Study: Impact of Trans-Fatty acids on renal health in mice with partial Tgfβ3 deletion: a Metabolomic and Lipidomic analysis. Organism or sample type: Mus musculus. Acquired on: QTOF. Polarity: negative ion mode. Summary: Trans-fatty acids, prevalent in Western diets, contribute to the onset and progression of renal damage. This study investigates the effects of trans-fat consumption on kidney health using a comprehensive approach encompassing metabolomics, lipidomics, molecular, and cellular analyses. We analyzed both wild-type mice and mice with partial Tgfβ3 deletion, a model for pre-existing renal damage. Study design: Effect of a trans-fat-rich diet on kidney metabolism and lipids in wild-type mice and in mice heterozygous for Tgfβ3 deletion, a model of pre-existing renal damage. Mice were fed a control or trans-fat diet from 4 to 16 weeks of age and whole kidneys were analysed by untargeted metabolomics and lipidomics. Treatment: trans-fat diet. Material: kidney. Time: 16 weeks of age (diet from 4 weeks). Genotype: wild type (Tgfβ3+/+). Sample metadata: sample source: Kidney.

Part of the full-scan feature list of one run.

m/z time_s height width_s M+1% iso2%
905.111 839 1.5e3 166 - -
1000.042 839 1.3e3 12 - -
1023.540 839 1.1e3 12 - -
1004.441 839 9.6e2 12 - -
949.493 839 9.1e2 37 - -
821.533 840 3.0e3 31 - -
902.546 840 2.4e3 39 - -
817.534 840 1.3e3 26 - -
975.502 840 9.0e2 27 - -
860.535 841 3.1e3 22 37 -
793.530 841 1.5e3 35 - -
818.531 841 1.3e3 25 - -
165.938 841 1.2e3 108 - -
244.973 841 1.1e3 41 - -
146.955 841 8.4e2 10 - -
743.539 842 2.6e3 48 - -
1024.504 842 1.3e3 32 - -
196.969 842 8.9e2 21 - -
248.967 842 8.5e2 16 - -
180.987 843 3.2e3 126 - -
816.533 843 2.6e3 29 - -
110.983 843 2.1e3 114 - -
584.525 844 2.0e3 14 41 -
1004.512 844 1.4e3 33 - -
794.528 844 1.4e3 28 - -
939.537 845 2.5e3 32 59 -
878.529 845 2.4e3 17 - -
1000.511 845 1.5e3 19 59 -
948.492 845 1.4e3 42 - -
209.928 845 1.2e3 116 - -
1040.478 845 1.1e3 27 - -
973.493 845 9.2e2 24 - -
910.513 845 9.0e2 25 - -
963.537 846 3.0e3 29 - -
1030.520 846 2.0e3 29 74 46
932.514 846 1.5e3 33 - -
965.529 846 9.4e2 38 - -
697.500 846 9.0e2 30 - -
1003.511 847 2.6e3 27 - -
956.514 847 2.0e3 47 51 -
921.612 847 1.9e3 18 56 -
1007.527 847 1.1e3 35 82 -
1013.490 847 8.8e2 15 - -
855.531 847 8.8e2 32 - -
972.490 848 1.5e3 30 - -
1014.490 848 9.5e2 11 - -
1098.506 848 8.6e2 22 - -
736.549 849 2.6e3 30 43 -
608.526 849 2.3e3 16 - -
696.497 849 1.9e3 37 - -
879.533 849 1.2e3 22 - -
1016.480 849 1.0e3 30 - -
243.890 849 1.0e3 20 - -
1085.472 849 9.8e2 28 71 -
1092.489 849 9.6e2 24 - -
1068.490 849 8.6e2 26 - -
1006.520 850 1.9e3 31 - -
819.543 850 1.1e3 63 - -
872.552 851 2.6e3 35 - -
906.490 851 8.8e2 17 - -
1074.506 851 8.6e2 29 - -
822.561 852 3.1e3 24 53 -
832.557 852 1.4e3 14 - -
1013.052 852 1.2e3 12 - -
1036.553 852 9.1e2 8 - -
900.573 853 2.4e3 17 - -
951.517 853 2.3e3 26 60 -
839.503 853 1.4e3 25 - -
962.135 853 1.3e3 53 - -
152.979 853 1.1e3 27 - -
910.615 853 1.1e3 16 64 -
609.529 853 9.1e2 13 - -
968.103 854 1.2e3 31 - -
967.104 854 1.1e3 113 - -
948.154 854 1.0e3 63 75 -
974.494 854 1.0e3 82 - -
128.878 854 9.2e2 20 - -
798.559 855 1.3e3 15 - -
201.896 855 8.9e2 21 - -
950.491 855 8.9e2 38 - -
887.536 855 8.5e2 19 - -
838.499 856 2.7e3 20 - -
774.538 856 2.5e3 24 38 -
858.560 856 2.3e3 21 - -
925.499 856 1.9e3 36 - -
901.576 856 1.5e3 20 - -
787.568 857 1.7e3 27 - -
146.956 857 8.3e2 12 - -
933.448 858 1.4e3 15 - -
494.969 858 1.0e3 53 - -
963.136 858 9.9e2 57 - -
352.860 858 8.8e2 16 - -
924.496 859 3.1e3 33 - -
867.539 859 2.3e3 20 - -
992.481 859 1.3e3 35 66 -
918.474 859 1.3e3 27 79 46
1002.440 859 8.4e2 9 - -
132.867 860 8.9e2 45 - -
944.560 861 1.9e3 34 - -
910.516 861 8.6e2 5 - -
843.578 862 1.8e3 6 - -
934.453 862 1.5e3 15 57 -
758.500 862 8.8e2 9 - -
672.497 863 2.5e3 22 40 -
944.482 863 1.0e3 29 - -
887.529 863 9.1e2 18 - -
886.452 864 1.5e3 13 - -
876.498 865 2.3e3 28 60 -
945.564 865 1.1e3 42 - -
303.233 866 1.6e3 24 - -
923.497 866 9.3e2 25 - -
895.477 867 2.7e3 27 50 -
788.622 867 1.6e3 6 - -
941.476 867 1.0e3 24 - -
281.248 867 9.7e2 19 - -
863.503 868 1.4e3 29 - -
970.497 868 1.0e3 33 - -
913.520 868 9.5e2 19 - -
903.520 868 8.9e2 21 - -
806.986 868 8.9e2 346 - -
955.509 869 2.3e3 32 - -
977.434 869 2.1e3 31 - -
878.507 869 1.7e3 21 - -
884.475 869 1.1e3 10 - -
952.464 869 1.0e3 18 - -
892.537 869 9.5e2 30 - -
1044.491 869 8.9e2 37 - -
848.555 870 2.7e3 31 - -
978.440 870 2.4e3 28 - -
864.449 871 2.0e3 26 - -
912.455 871 1.8e3 24 61 -
926.498 871 1.5e3 33 - -
927.497 871 1.4e3 40 - -
963.471 871 1.4e3 30 - -
1023.497 871 8.7e2 14 - -
1498.086 871 8.4e2 13 - -
898.503 872 2.1e3 21 - -
946.493 872 1.3e3 29 68 -
850.493 872 1.1e3 31 - -
1046.428 872 1.1e3 29 73 -
1023.439 872 1.0e3 28 77 -
864.501 873 1.3e3 28 - -
822.482 873 1.2e3 26 52 58
909.517 873 9.9e2 25 - -
74.991 873 9.1e2 60 - -
977.503 873 9.0e2 29 - -
862.497 874 2.7e3 27 - -
979.443 874 1.4e3 31 64 -
879.511 874 1.1e3 26 - -
911.522 874 8.5e2 30 - -
962.468 875 2.2e3 29 - -
769.537 875 1.9e3 35 - -
865.451 875 1.3e3 24 - -
782.569 875 1.2e3 23 - -
951.458 875 1.1e3 21 - -
899.505 875 1.1e3 27 - -
1036.472 876 1.3e3 33 87 -
1030.455 876 1.2e3 31 - -
226.026 876 1.0e3 55 - -
914.455 876 1.0e3 27 - -
128.933 876 9.4e2 88 - -
880.535 878 1.1e3 32 - -
991.036 879 2.6e3 15 109 -
1014.041 879 1.2e3 12 117 -
849.499 879 1.0e3 25 - -
1051.513 879 8.9e2 44 - -
248.969 879 8.9e2 21 - -
294.181 879 8.6e2 38 - -
68.996 880 1.0e3 26 - -
928.494 880 1.0e3 39 - -
166.041 881 9.3e2 45 - -
818.546 882 1.1e3 39 - -
156.894 882 9.8e2 39 - -
958.529 882 8.6e2 35 - -
831.580 883 3.1e3 33 - -
964.548 883 2.5e3 31 - -
884.483 883 1.2e3 6 - -
950.480 883 9.2e2 16 - -
891.437 884 1.5e3 14 82 -
255.233 884 8.9e2 32 - -
882.488 885 2.6e3 18 - -
951.480 885 9.8e2 12 - -
963.140 885 8.8e2 60 - -
163.923 886 1.5e3 44 - -
898.545 886 1.5e3 6 - -
804.479 886 1.5e3 38 - -
149.907 886 9.2e2 55 - -
242.944 886 8.6e2 8 - -
796.536 886 8.4e2 24 - -
1005.524 887 1.2e3 51 - -
146.956 887 8.6e2 7 - -
989.551 888 1.7e3 41 - -
842.547 888 1.4e3 32 - -
998.505 888 9.8e2 57 - -
965.550 889 1.4e3 24 - -
759.562 889 1.3e3 20 - -
159.893 889 9.4e2 13 - -
607.039 890 8.7e2 66 - -
988.548 891 3.1e3 34 - -
858.567 891 1.4e3 27 58 -
1004.045 891 1.3e3 12 65 -
299.937 891 1.1e3 55 - -
1056.534 892 1.3e3 25 65 -
816.572 893 1.6e3 24 54 -
254.935 893 1.2e3 42 - -
143.898 893 1.0e3 13 - -
840.581 894 2.4e3 23 - -
867.437 894 2.1e3 16 - -
936.431 894 8.7e2 11 - -
926.483 895 1.7e3 17 - -
852.483 895 1.5e3 17 52 -
829.095 895 1.5e3 31 - -
758.498 895 1.4e3 55 - -
1029.522 895 1.4e3 39 - -
1032.534 895 1.0e3 29 - -
920.470 895 9.6e2 13 - -
868.440 896 1.8e3 13 56 40
248.964 896 9.1e2 21 - -
893.552 897 1.0e3 26 - -
140.900 897 1.0e3 14 - -
146.956 898 1.0e3 6 - -
902.584 898 9.3e2 26 - -
898.539 898 8.9e2 6 - -
966.539 900 1.8e3 32 - -
841.579 900 1.1e3 22 - -
194.989 900 9.7e2 11 - -
701.528 900 9.0e2 23 - -
108.988 900 8.4e2 16 - -
974.557 901 9.9e2 24 - -
982.522 902 2.8e3 60 54 29
1009.541 902 1.3e3 41 - -
1050.508 902 1.2e3 56 - -
1035.526 902 9.3e2 14 - -
821.553 902 8.9e2 9 - -
981.523 903 2.0e3 30 - -
926.495 903 9.6e2 11 - -
1040.539 904 1.6e3 23 83 -
352.857 904 1.0e3 20 - -
226.027 904 9.8e2 71 - -
533.021 904 8.5e2 39 - -
941.552 905 2.6e3 29 45 -
795.543 905 1.9e3 24 - -
967.539 905 1.5e3 22 50 -
785.514 905 1.5e3 48 - -
951.508 905 1.1e3 32 - -
797.538 905 8.7e2 32 - -
1010.540 905 8.4e2 30 - -
700.523 906 2.9e3 25 - -
1013.528 906 1.7e3 27 - -
934.529 906 1.6e3 32 - -
770.514 906 9.9e2 10 - -
1070.503 906 8.5e2 21 - -
777.607 907 1.1e3 13 - -
968.101 907 9.9e2 59 - -
726.533 907 9.4e2 12 - -
816.615 907 9.4e2 11 - -
794.550 908 2.2e3 39 - -
1008.535 908 1.8e3 36 - -
796.541 908 1.4e3 29 - -
824.578 908 1.3e3 39 51 -
1018.493 908 8.4e2 34 - -
856.565 909 2.3e3 8 - -
745.554 909 2.2e3 46 - -
1002.518 909 1.1e3 37 91 -
876.502 909 9.5e2 19 - -
950.553 909 9.2e2 15 - -
977.526 910 1.1e3 10 70 -
935.529 910 1.0e3 33 - -
148.900 910 9.0e2 27 - -
948.574 911 1.2e3 8 - -
958.519 911 8.9e2 17 - -
917.454 912 2.0e3 32 - -
950.505 913 1.5e3 32 - -
1090.937 913 8.6e2 12 - -
948.560 914 1.5e3 20 - -
986.458 914 1.2e3 25 - -
1052.455 914 9.3e2 26 101 -
1004.688 914 8.4e2 11 - -
1140.760 915 1.4e3 13 63 -
709.465 915 1.0e3 16 - -
929.544 915 9.1e2 22 - -
1044.480 915 8.4e2 15 - -
924.535 916 1.1e3 21 - -
970.482 916 1.0e3 21 - -
864.548 916 1.0e3 18 - -
918.456 917 2.2e3 23 51 -
1089.505 917 1.2e3 22 - -
1015.519 917 1.2e3 45 96 54
967.523 917 9.5e2 7 - -
985.466 918 1.5e3 25 - -
842.524 919 2.3e3 23 - -
1021.520 919 2.3e3 22 65 34
242.943 919 8.6e2 38 - -
976.494 920 1.8e3 24 70 -
903.487 920 1.3e3 21 - -
984.466 920 1.2e3 32 - -
1004.044 920 1.2e3 14 138 -
130.943 920 8.6e2 35 - -
1150.745 921 1.3e3 15 61 -
97.932 921 8.4e2 48 - -
834.568 922 2.8e3 23 46 -
952.497 922 1.5e3 25 - -
327.184 922 1.1e3 42 - -
128.932 922 9.7e2 47 - -
143.898 922 9.0e2 33 - -
159.982 922 8.6e2 21 - -
254.936 922 8.5e2 12 - -
872.465 922 8.5e2 9 - -
858.607 923 1.3e3 19 - -
132.867 923 9.7e2 33 - -
928.563 924 1.1e3 28 - -
994.496 925 8.5e2 28 - -
830.495 926 2.6e3 33 52 -
926.513 927 2.3e3 21 58 -
935.465 927 1.5e3 21 88 58
674.512 928 2.2e3 13 40 -
473.284 928 2.1e3 201 - -
1030.703 928 1.0e3 9 - -
894.458 929 2.2e3 21 52 -
373.045 929 1.5e3 149 - -
961.448 929 1.1e3 18 - -
310.965 929 8.4e2 14 - -
962.448 930 1.2e3 25 49 -
998.564 930 1.2e3 19 - -
893.454 931 2.2e3 20 - -
883.519 931 9.9e2 17 - -
761.519 932 1.7e3 71 - -
887.465 932 1.4e3 9 - -
1014.556 932 1.3e3 23 - -
888.469 932 1.3e3 19 - -
946.496 932 1.2e3 7 - -
140.899 932 8.7e2 6 - -
899.482 933 9.1e2 17 - -
940.485 933 8.5e2 9 - -
946.576 935 2.5e3 40 57 -
928.518 935 1.6e3 29 - -
949.510 935 1.2e3 17 - -
915.537 935 1.2e3 13 - -
1039.494 935 8.7e2 31 - -
925.508 935 8.4e2 20 - -
953.475 936 1.9e3 15 - -
900.517 936 1.9e3 16 - -
892.476 936 1.0e3 41 - -
864.512 937 3.0e3 19 51 -
303.233 937 2.5e3 19 21 -
929.513 937 1.9e3 19 47 -
1032.471 937 1.5e3 26 55 -
1025.454 937 1.5e3 18 64 -
943.488 937 1.3e3 17 64 -
1170.771 937 8.8e2 9 - -
1535.092 937 8.4e2 10 - -
866.465 938 3.2e3 17 60 -
979.450 938 2.6e3 26 - -
426.968 938 1.9e3 178 - -
851.516 938 1.8e3 17 55 -
916.466 938 1.7e3 15 - -
948.509 938 1.6e3 18 - -
964.483 939 3.0e3 22 54 -
971.504 939 2.6e3 27 - -
269.131 939 1.7e3 350 - -
966.553 939 1.5e3 8 - -
1038.486 939 1.4e3 36 - -
874.514 939 9.9e2 13 60 -
914.534 940 2.2e3 24 - -
954.479 940 1.5e3 19 63 -
876.514 940 1.4e3 18 - -
920.478 940 1.1e3 22 - -
879.513 940 1.0e3 10 - -
1534.086 940 9.6e2 11 - -
850.500 940 8.9e2 22 - -
824.498 941 1.7e3 21 - -
909.467 941 9.0e2 13 - -
904.519 942 2.8e3 22 - -
988.692 942 2.3e3 15 69 -
880.519 942 2.0e3 23 61 -
241.058 942 1.7e3 191 - -
1048.442 942 1.5e3 31 - -
868.471 942 9.6e2 17 - -
899.489 942 9.2e2 21 - -
240.061 943 2.5e3 260 - -
1093.440 943 8.5e2 21 - -
299.027 944 1.9e3 155 - -
283.264 944 1.1e3 37 - -
946.950 944 8.5e2 11 - -
831.950 945 1.6e3 292 - -
771.569 945 1.1e3 37 - -
866.595 945 9.2e2 23 - -
916.539 945 8.5e2 17 - -
736.528 946 2.0e3 21 48 -
313.078 947 2.2e3 292 - -
821.560 947 1.2e3 74 - -
926.949 947 9.4e2 108 - -
900.573 949 1.7e3 38 - -
225.007 949 1.4e3 50 - -
1031.536 949 1.2e3 39 - -
944.573 949 9.4e2 30 - -
447.063 949 9.3e2 69 - -
90.998 951 1.2e3 67 - -
985.543 951 9.3e2 35 - -
760.516 952 3.0e3 54 - -
